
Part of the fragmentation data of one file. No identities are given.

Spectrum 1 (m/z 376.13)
324.123  100 / 325.127  23 / 326.130  4
